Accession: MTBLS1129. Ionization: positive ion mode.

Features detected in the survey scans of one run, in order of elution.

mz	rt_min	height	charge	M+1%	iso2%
612.110	4.21	1.8e4	-	-	-
606.806	4.21	1.8e4	-	-	-
611.959	4.21	1.8e4	-	-	-
471.183	4.21	1.7e4	-	-	-
703.778	4.21	1.6e4	3	80	-
613.235	4.21	1.3e4	-	-	-
616.654	4.21	1.1e4	-	-	-
618.261	4.21	1.1e4	-	-	-
615.811	4.21	1.0e4	-	-	-
619.524	4.21	9.9e3	-	-	-
720.105	4.21	9.8e3	-	-	-
711.605	4.21	9.6e3	-	-	-
718.453	4.21	8.5e3	-	-	-
623.359	4.21	7.8e3	-	-	-
719.939	4.21	6.9e3	-	-	-
626.378	4.21	6.9e3	-	-	-
617.508	4.21	6.7e3	-	-	-
719.277	4.22	1.5e4	-	-	-
612.524	4.22	1.4e4	-	-	-
625.385	4.22	1.2e4	-	-	-
625.531	4.22	1.2e4	-	-	-
618.821	4.22	1.2e4	-	-	-
614.085	4.22	1.0e4	-	-	-
631.824	4.22	1.0e4	-	-	-
726.446	4.22	8.7e3	3	88	-
726.617	4.22	8.0e3	-	-	-
727.283	4.22	8.0e3	-	-	-
718.282	4.22	7.8e3	-	-	-
725.786	4.22	7.6e3	-	-	-
625.249	4.23	1.2e4	-	-	-
630.974	4.23	1.0e4	-	-	-
631.539	4.23	9.6e3	-	-	-
632.385	4.23	8.3e3	-	-	-
626.241	4.23	7.9e3	-	-	-
624.545	4.23	7.5e3	-	-	-
630.828	4.23	6.9e3	-	-	-
733.787	4.23	6.5e3	3	88	-
786.597	4.23	5.3e3	-	-	-
637.827	4.23	7.3e3	-	-	-
632.102	4.23	6.2e3	-	-	-
741.293	4.23	5.9e3	-	-	-
638.823	4.23	5.7e3	-	-	-
740.459	4.23	4.8e3	-	-	-
637.686	4.23	4.5e3	-	-	-
637.969	4.24	6.7e3	-	-	-
177.951	4.26	4.5e3	-	-	-
786.267	4.26	8.7e3	-	-	-
786.420	4.27	8.4e3	-	-	-
929.130	4.27	2.2e4	-	-	-
929.311	4.27	1.6e4	-	-	-
786.585	4.27	8.9e3	-	-	-
929.492	4.27	7.8e3	-	-	-
439.161	4.27	5.3e3	-	-	-
292.073	4.27	4.5e3	-	-	-
851.958	4.28	1.3e4	-	-	-
479.143	4.28	3.0e4	1	20	101
290.074	4.28	9.3e3	-	-	-
202.216	4.29	1.0e4	-	-	-
261.110	4.32	4.5e4	-	-	-
374.145	4.32	3.7e4	1	20	33
262.236	4.35	1.3e4	-	-	-
262.239	4.35	1.3e4	-	-	-
239.966	4.39	8.1e3	-	-	-
128.019	4.39	1.0e4	-	-	-
115.961	4.39	4.2e3	-	-	-
246.151	4.40	1.1e4	-	-	-
216.098	4.41	5.5e3	-	-	-
126.990	4.41	4.8e3	-	-	-
237.002	4.42	5.2e3	-	-	-
255.945	4.43	1.3e4	-	-	-
210.185	4.43	4.6e3	-	-	-
177.954	4.44	4.8e3	-	-	-
141.958	4.45	4.9e3	-	-	-
160.986	4.46	8.4e3	-	-	-
298.044	4.51	3.9e4	-	-	-
316.054	4.51	1.4e4	-	-	-
188.919	4.51	1.3e4	-	-	-
318.878	4.51	1.2e4	-	-	-
231.908	4.51	9.5e3	-	-	-
101.950	4.51	9.1e3	-	-	-
255.942	4.52	1.3e4	-	-	-
90.526	4.52	5.1e3	-	-	-
261.110	4.53	5.2e3	-	-	-
181.121	4.54	4.8e3	-	-	-
272.936	4.55	7.9e3	-	-	-
218.151	4.56	5.9e3	-	-	-
557.220	4.57	9.3e3	1	26	-
143.996	4.59	3.1e4	-	-	-
287.173	4.60	7.3e3	-	-	-
760.582	4.60	7.0e3	-	-	-
177.949	4.60	4.2e3	-	-	-
141.983	4.61	4.9e3	-	-	-
128.951	4.61	1.5e4	-	-	-
301.074	4.62	6.7e3	1	20	18
255.010	4.62	4.2e3	-	-	-
142.976	4.63	3.6e4	-	-	-
367.136	4.63	6.9e3	-	-	-
250.177	4.65	8.7e3	-	-	-
112.978	4.66	1.5e4	-	-	-
126.990	4.67	4.7e3	-	-	-
760.582	4.68	7.1e3	-	-	-
130.966	4.69	2.8e4	-	-	-
271.188	4.70	1.1e4	-	-	-
225.195	4.72	4.0e4	-	-	-
292.153	4.74	2.0e4	-	-	-
292.150	4.75	2.0e4	-	-	-
156.041	4.76	9.0e3	2	19	-
236.999	4.76	5.8e3	-	-	-
255.013	4.76	4.4e3	-	-	-
290.945	4.76	4.7e3	-	-	-
165.046	4.77	6.7e3	-	-	-
177.953	4.77	4.6e3	-	-	-
257.975	4.77	4.2e3	-	-	-
359.291	4.78	5.0e3	-	-	-
260.166	4.79	5.8e3	-	-	-
231.904	4.80	6.6e3	-	-	-
282.903	4.81	4.2e3	-	-	-
272.936	4.83	9.1e3	-	-	-
353.157	4.83	4.3e3	-	-	-
110.008	4.84	1.7e4	-	-	-
82.014	4.86	6.3e3	-	-	-
309.130	4.86	9.1e3	-	-	-
365.279	4.86	8.8e3	-	-	-
343.294	4.86	5.7e3	1	36	-
475.242	4.86	4.3e3	-	-	-
255.157	4.87	4.4e3	-	-	-
299.182	4.90	3.0e4	1	14	-
272.933	4.90	8.8e3	-	-	-
158.027	4.91	2.8e4	-	-	-
168.024	4.93	4.1e3	-	-	-
344.218	4.96	7.4e3	-	-	-
208.943	4.97	6.8e3	-	-	-
385.306	4.98	6.0e3	-	-	-
288.291	4.99	1.5e4	1	19	-
760.581	4.99	6.8e3	-	-	-
88.952	5.01	2.3e4	-	-	-
316.054	5.01	1.2e4	-	-	-
188.918	5.01	1.2e4	-	-	-
318.878	5.01	1.1e4	-	-	-
231.907	5.01	7.8e3	-	-	-
375.209	5.01	7.7e3	-	-	-
273.955	5.01	7.7e3	-	-	-
100.112	5.01	6.5e3	-	-	-
167.012	5.02	1.9e4	-	-	-
255.945	5.02	1.5e4	-	-	-
184.002	5.02	1.4e4	-	-	-
139.018	5.02	6.3e3	-	-	-
282.903	5.02	4.4e3	-	-	-
272.257	5.02	1.4e4	-	-	-
254.246	5.03	9.5e3	1	19	-
260.238	5.03	4.3e3	-	-	-
97.992	5.05	4.5e4	-	-	-
272.936	5.05	8.8e3	-	-	-
200.237	5.06	3.9e4	1	14	-
494.315	5.07	1.1e4	1	36	-
237.002	5.07	5.1e3	-	-	-
255.942	5.08	1.3e4	-	-	-
282.903	5.08	4.6e3	-	-	-
289.292	5.08	1.0e4	-	-	-
255.945	5.10	1.3e4	-	-	-
244.264	5.10	5.1e3	-	-	-
491.230	5.11	2.7e4	1	20	51
215.158	5.11	2.7e4	1	13	-
535.204	5.11	1.3e4	1	25	108
123.040	5.11	1.3e4	-	-	-
318.107	5.11	1.0e4	-	-	-
320.102	5.11	4.7e3	-	-	-
158.961	5.12	1.1e4	-	-	-
254.249	5.14	2.9e4	1	17	-
177.955	5.15	4.4e3	-	-	-
214.252	5.16	1.1e4	1	19	-
348.991	5.16	6.6e3	-	-	-
350.988	5.16	6.2e3	-	-	-
272.933	5.17	9.1e3	-	-	-
282.903	5.17	4.3e3	-	-	-
237.002	5.18	5.2e3	-	-	-
256.954	5.19	4.3e3	-	-	-
419.239	5.19	8.2e3	1	28	-
256.299	5.19	6.7e3	-	-	-
236.999	5.19	5.6e3	-	-	-
462.342	5.20	4.2e4	1	24	-
484.322	5.20	1.0e4	1	22	-
288.287	5.20	6.9e3	-	-	-
282.277	5.20	6.0e3	-	-	-
334.295	5.20	4.9e3	1	24	-
282.281	5.21	4.6e3	-	-	-
228.267	5.21	6.7e3	-	-	-
230.246	5.22	3.4e4	1	15	-
344.279	5.23	8.7e3	1	26	-
239.966	5.24	9.4e3	-	-	-
134.116	5.24	5.5e3	-	-	-
272.933	5.25	8.8e3	-	-	-
231.907	5.25	6.9e3	-	-	-
238.216	5.27	6.5e3	1	15	-
167.548	5.27	4.4e3	-	-	-
462.342	5.28	1.2e4	1	25	-
846.855	5.28	4.9e3	-	-	-
840.064	5.28	4.2e3	-	-	-
839.461	5.28	9.9e3	-	-	-
839.663	5.28	8.5e3	-	-	-
